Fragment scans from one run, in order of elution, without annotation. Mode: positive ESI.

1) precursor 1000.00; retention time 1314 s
"m/z (Th)","rel. int."
"57.0702","267"
"58.0655","199"
"70.0653","209"
"77.9988","273"
"84.0808","342"
"87.0041","452"
"89.0597","240"
"98.9842","351"
"113.9637","664"
"149.0234","999"

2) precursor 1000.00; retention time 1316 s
"m/z (Th)","rel. int."
"56.9651","300"
"58.0654","272"
"70.0652","273"
"77.9988","459"
"84.0808","539"
"87.0040","663"
"89.0597","285"
"98.9841","384"
"113.9636","999"
"149.0233","706"

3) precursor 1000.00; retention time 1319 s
"m/z (Th)","rel. int."
"56.9651","298"
"58.0654","309"
"70.0652","295"
"77.9987","424"
"84.0807","496"
"87.0040","752"
"89.0596","330"
"98.9841","504"
"113.9636","999"
"149.0232","552"

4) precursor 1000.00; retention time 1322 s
"m/z (Th)","rel. int."
"58.0654","286"
"70.0652","297"
"77.9987","467"
"84.0807","494"
"87.0040","631"
"89.0596","405"
"98.9841","498"
"113.9636","999"
"133.0857","307"
"149.0232","470"

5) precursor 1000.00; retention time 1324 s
"m/z (Th)","rel. int."
"56.9651","277"
"58.0655","356"
"77.9988","463"
"84.0808","524"
"87.0041","659"
"89.0597","391"
"98.9842","350"
"113.9637","999"
"133.0858","278"
"149.0233","381"

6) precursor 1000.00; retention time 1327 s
"m/z (Th)","rel. int."
"57.0702","345"
"70.0652","285"
"77.9988","489"
"84.0808","476"
"87.0040","702"
"89.0597","501"
"98.9842","516"
"113.9637","999"
"133.0857","324"
"149.0232","353"

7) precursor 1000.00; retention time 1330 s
"m/z (Th)","rel. int."
"57.0702","360"
"70.0653","324"
"77.9988","437"
"84.0808","492"
"87.0040","678"
"89.0597","536"
"98.9842","490"
"113.9637","999"
"133.0858","337"
"149.0232","346"

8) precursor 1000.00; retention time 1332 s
"m/z (Th)","rel. int."
"56.9651","355"
"57.0702","328"
"58.0655","430"
"77.9988","495"
"84.0808","489"
"87.0041","671"
"89.0597","643"
"98.9842","356"
"113.9637","999"
"133.0859","475"

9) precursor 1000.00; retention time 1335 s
"m/z (Th)","rel. int."
"57.0702","319"
"58.0655","311"
"77.9988","425"
"84.0808","503"
"87.0041","652"
"89.0597","703"
"98.9842","403"
"113.9637","999"
"133.0858","520"
"227.2004","326"

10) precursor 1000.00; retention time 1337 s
"m/z (Th)","rel. int."
"56.9651","303"
"57.0702","359"
"77.9987","435"
"84.0808","514"
"87.0040","685"
"89.0597","739"
"98.9841","448"
"113.9636","999"
"133.0857","530"
"227.2003","424"

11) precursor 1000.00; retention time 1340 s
"m/z (Th)","rel. int."
"57.0702","382"
"77.9988","459"
"84.0808","487"
"87.0041","743"
"89.0597","957"
"98.9842","559"
"113.9637","999"
"133.0858","617"
"177.1120","309"
"227.2004","472"

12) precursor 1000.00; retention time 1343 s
"m/z (Th)","rel. int."
"57.0703","381"
"77.9988","437"
"84.0809","535"
"87.0041","791"
"89.0598","975"
"98.9842","442"
"113.9637","999"
"133.0859","710"
"177.1121","326"
"227.2005","461"

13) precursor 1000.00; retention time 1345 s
"m/z (Th)","rel. int."
"57.0702","373"
"77.9988","365"
"84.0808","356"
"87.0041","612"
"89.0598","999"
"98.9842","339"
"113.9637","719"
"133.0859","625"
"177.1121","304"
"227.2004","287"

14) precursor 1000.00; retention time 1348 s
"m/z (Th)","rel. int."
"57.0703","412"
"71.0857","309"
"77.9988","336"
"84.0809","400"
"87.0041","572"
"89.0598","999"
"98.9842","334"
"113.9638","743"
"133.0859","680"
"177.1121","350"

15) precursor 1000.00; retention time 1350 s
"m/z (Th)","rel. int."
"57.0703","331"
"71.0857","265"
"77.9988","307"
"84.0809","350"
"87.0041","579"
"89.0598","999"
"98.9842","234"
"113.9638","605"
"133.0860","683"
"177.1121","285"

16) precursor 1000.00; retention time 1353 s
"m/z (Th)","rel. int."
"57.0703","318"
"71.0857","275"
"77.9988","250"
"84.0808","283"
"87.0041","434"
"89.0598","999"
"98.9842","268"
"113.9637","537"
"133.0860","693"
"177.1121","335"

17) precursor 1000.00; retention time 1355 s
"m/z (Th)","rel. int."
"57.0703","287"
"71.0857","245"
"77.9989","226"
"84.0809","224"
"87.0041","367"
"89.0598","999"
"98.9842","225"
"113.9638","430"
"133.0860","718"
"177.1122","298"

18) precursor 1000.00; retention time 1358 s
"m/z (Th)","rel. int."
"57.0703","280"
"58.0655","197"
"71.0857","231"
"77.9988","179"
"84.0808","252"
"87.0041","358"
"89.0598","999"
"113.9637","438"
"133.0859","741"
"177.1122","333"

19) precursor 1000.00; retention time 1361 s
"m/z (Th)","rel. int."
"57.0703","278"
"71.0857","267"
"84.0809","228"
"85.1013","185"
"87.0041","284"
"89.0598","999"
"98.9842","182"
"113.9638","384"
"133.0860","717"
"177.1122","313"

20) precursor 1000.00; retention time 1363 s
"m/z (Th)","rel. int."
"57.0703","293"
"71.0857","249"
"77.9988","166"
"84.0809","157"
"85.1012","184"
"87.0041","236"
"89.0598","999"
"113.9637","324"
"133.0859","697"
"177.1121","306"

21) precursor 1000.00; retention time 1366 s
"m/z (Th)","rel. int."
"57.0703","250"
"71.0857","230"
"77.9988","133"
"85.1012","171"
"87.0041","240"
"89.0598","999"
"98.9842","130"
"113.9637","252"
"133.0860","687"
"177.1122","310"

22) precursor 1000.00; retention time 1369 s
"m/z (Th)","rel. int."
"57.0703","312"
"71.0858","270"
"77.9989","127"
"84.0809","165"
"85.1013","187"
"87.0042","194"
"89.0599","999"
"113.9638","260"
"133.0861","674"
"177.1123","305"

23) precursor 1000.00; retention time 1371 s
"m/z (Th)","rel. int."
"57.0703","325"
"71.0857","280"
"85.1012","211"
"87.0041","211"
"87.0441","128"
"89.0598","999"
"113.9637","264"
"133.0859","685"
"177.1121","317"
"270.2790","190"

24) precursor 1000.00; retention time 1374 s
"m/z (Th)","rel. int."
"57.0703","407"
"71.0858","319"
"85.1013","211"
"87.0042","201"
"89.0598","999"
"113.9638","256"
"133.0860","647"
"158.1540","259"
"177.1122","300"
"270.2793","451"

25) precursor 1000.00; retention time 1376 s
"m/z (Th)","rel. int."
"57.0703","367"
"71.0858","277"
"87.0042","167"
"89.0599","729"
"113.9638","216"
"133.0860","470"
"158.1541","497"
"177.1123","277"
"270.2794","999"
"372.3841","180"

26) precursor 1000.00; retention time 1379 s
"m/z (Th)","rel. int."
"57.0703","375"
"71.0858","288"
"87.0042","142"
"89.0599","673"
"113.9639","151"
"133.0861","424"
"158.1542","560"
"177.1123","202"
"270.2795","999"
"271.2827","145"

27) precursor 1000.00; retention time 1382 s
"m/z (Th)","rel. int."
"57.0703","376"
"71.0858","273"
"85.1013","163"
"87.0041","155"
"89.0598","656"
"113.9638","155"
"133.0860","439"
"158.1541","572"
"177.1122","239"
"270.2793","999"

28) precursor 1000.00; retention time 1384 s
"m/z (Th)","rel. int."
"57.0703","518"
"71.0858","376"
"85.1013","254"
"87.0042","223"
"89.0599","999"
"113.9638","275"
"133.0861","682"
"158.1541","446"
"177.1123","366"
"270.2794","919"

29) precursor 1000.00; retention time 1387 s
"m/z (Th)","rel. int."
"57.0703","506"
"71.0858","342"
"85.1013","258"
"87.0042","194"
"89.0599","999"
"113.9638","244"
"133.0860","680"
"177.1123","386"
"270.2793","371"
"776.5740","188"

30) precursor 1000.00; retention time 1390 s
"m/z (Th)","rel. int."
"57.0703","522"
"71.0858","335"
"85.1013","257"
"87.0042","157"
"89.0599","999"
"113.9638","222"
"117.0911","165"
"133.0861","737"
"177.1123","352"
"776.5739","206"

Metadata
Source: Actinokineospora sp. EG49
Mass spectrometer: Q Exactive
Run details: strain: EG49; method: Q Exactive
Study: Actinokineospora EG49 elicitation
Repository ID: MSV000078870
